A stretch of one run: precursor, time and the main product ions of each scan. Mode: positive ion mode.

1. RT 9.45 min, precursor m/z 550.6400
101.0737,82
175.1501,45
191.1487,66
198.1719,69
215.9994,100
221.1492,42
265.1312,51
299.3438,67
305.1230,57
309.0830,44
355.0950,43
357.9730,58
359.1663,52
381.1514,42

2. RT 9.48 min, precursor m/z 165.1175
120.0862,100
124.0893,53
147.0939,85
148.0911,69

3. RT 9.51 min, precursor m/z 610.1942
219.1147,24
239.0983,73
287.0045,27
324.9907,26
326.9743,24
355.0666,73
356.0733,33
366.7547,25
391.8849,25
400.9728,27
401.9866,35
437.8861,31
449.3725,24
610.1877,100

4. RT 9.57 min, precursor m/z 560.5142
168.0399,11
178.0277,13
195.1013,8
235.1363,11
317.8867,8
345.9751,9
346.9823,9
381.1799,8
391.0198,9
507.3265,8
520.9422,8
522.7670,10
558.3868,9
560.5104,100

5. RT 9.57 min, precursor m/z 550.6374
216.0019,6
218.9227,7
224.1065,4
281.2921,6
332.8794,5
371.2321,6
384.0002,6
390.1971,5
444.2297,8
448.1269,5
474.4259,8
548.0430,6
549.0338,7
550.6331,100

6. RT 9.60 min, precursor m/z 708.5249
327.0699,11
328.0805,14
383.1462,38
439.2051,23
440.1936,14
495.2783,49
496.2601,12
537.2826,12
551.3256,27
607.3898,27
608.3918,9
663.4625,54
664.4582,33
708.5162,100

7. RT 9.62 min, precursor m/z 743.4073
80.9489,10
83.0633,10
254.9776,7
259.1008,6
265.1866,6
663.5226,6
685.4392,100
685.5341,7
686.4326,42
687.4467,13
688.4439,8
738.0994,6
741.5831,7
743.3969,48

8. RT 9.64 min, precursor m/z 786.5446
122.0731,5
123.0940,14
124.0888,100
125.0828,18
217.1105,7
413.8153,4
415.1985,5
416.2263,4
551.3359,4
552.3470,5
607.3885,5
663.4780,8
685.4426,6
784.5591,5

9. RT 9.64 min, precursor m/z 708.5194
173.9940,51
354.7972,30
383.1411,48
439.2030,62
440.1792,32
494.2101,28
495.2607,100
496.2815,44
551.3179,71
551.3537,46
552.3309,86
607.4089,50
663.4500,75
664.4695,60

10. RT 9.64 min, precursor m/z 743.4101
83.0602,19
180.8784,15
235.1312,28
237.9718,21
271.0077,17
283.2664,15
319.1918,14
325.1439,14
663.4758,13
685.4399,100
686.4337,38
694.1561,18
739.7206,14
741.7026,20

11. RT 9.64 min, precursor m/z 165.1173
124.0859,25
165.1195,100

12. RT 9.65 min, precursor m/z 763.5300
101.0721,100
173.9943,12
195.9723,7
211.0479,6
254.0584,8
273.1753,7
374.9144,6
392.2130,6
394.2255,8
649.0172,9
714.9546,11
759.5590,9
760.5592,12
761.5761,9

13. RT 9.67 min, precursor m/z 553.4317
146.9186,13
173.9979,15
215.9996,13
224.0592,14
247.0482,17
283.1281,11
298.3389,15
305.1263,16
355.0702,17
371.2224,14
379.2794,12
537.1287,18
550.6200,100
551.6273,71

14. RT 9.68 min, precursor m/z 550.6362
101.0760,9
183.2136,13
215.9973,8
285.0090,6
290.1538,6
298.3474,6
345.2512,6
371.1153,7
371.2113,8
491.1804,7
505.3108,6
548.3931,8
548.5394,6
550.6341,100

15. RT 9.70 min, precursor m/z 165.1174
81.0454,31
124.0882,100
124.1160,39
125.0651,46
148.0877,14

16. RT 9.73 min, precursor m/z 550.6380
193.0822,5
215.0979,5
216.0092,5
252.0906,6
273.1205,6
298.3400,7
305.0728,5
309.3284,7
337.9942,5
380.1761,5
381.2003,5
383.2500,7
548.3984,5
550.6332,100

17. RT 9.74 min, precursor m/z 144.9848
103.9564,15
121.8403,7
121.9692,90
123.8467,3
123.9604,5
131.9652,21
144.9811,100

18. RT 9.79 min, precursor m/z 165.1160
107.0618,16
120.0869,29
122.0689,14
124.0983,10
148.0917,11
165.1172,100

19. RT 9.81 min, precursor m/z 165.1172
121.0757,22
124.0899,16
125.0729,16
145.0211,3
148.0789,5
165.1164,100

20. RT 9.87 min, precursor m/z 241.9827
153.0996,65
175.0314,96
195.9734,100
198.2191,59
240.1717,100

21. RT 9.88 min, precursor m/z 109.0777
108.0807,21
109.0766,100

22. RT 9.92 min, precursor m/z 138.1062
95.0877,100

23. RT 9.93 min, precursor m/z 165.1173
95.0615,13
107.0580,18
124.0917,16
125.0856,31
149.0844,43
165.1166,100

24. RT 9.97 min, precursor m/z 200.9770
114.9573,10
137.9598,6
141.9112,23
141.9367,17
143.9663,22
143.9953,31
155.9790,21
156.9753,19
159.9727,17
160.9684,14
161.9667,24
177.9759,10
178.9612,17
200.9753,100

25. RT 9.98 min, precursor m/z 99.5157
76.9357,17
79.0344,33
88.0045,75
88.0263,60
89.0069,70
97.0119,100
97.9877,11
98.0039,18

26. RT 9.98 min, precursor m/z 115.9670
114.9566,8
115.9650,100
116.0532,12

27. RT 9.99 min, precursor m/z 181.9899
97.9705,19
112.9567,11
116.8737,6
117.9613,6
128.9702,8
140.9643,18
141.9620,27
145.9565,10
148.9763,7
158.9712,46
159.9695,100
163.9834,8
176.9878,11
177.9762,7

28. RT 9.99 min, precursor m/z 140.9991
100.9590,26
128.9562,100

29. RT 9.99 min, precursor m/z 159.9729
96.9780,15
97.9655,23
99.9377,15
108.9669,25
115.9659,91
117.9595,57
131.9818,14
133.9733,15
135.9636,20
140.9594,36
141.9620,51
142.9753,39
148.9837,27
159.9705,100

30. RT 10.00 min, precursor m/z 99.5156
79.0198,69
87.0032,31
88.0039,23
88.0220,36
89.0001,29
91.0278,30
96.0101,37
97.0117,100
97.1040,14
98.0078,45

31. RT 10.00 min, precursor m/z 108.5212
87.0036,43
88.0064,32
96.0080,52
98.0169,100
98.9958,31

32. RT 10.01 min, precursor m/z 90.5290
82.9923,22
87.0048,32
88.0072,23
88.0232,100

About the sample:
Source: Homo sapiens
Acquired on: maXis
Study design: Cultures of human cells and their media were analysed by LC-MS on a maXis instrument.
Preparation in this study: Extraction followed a lab SOP for saliva extraction; LC-MS/MS on a maXis instrument.
This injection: material: cell culture; method: maXis
Project: Human cell cultures
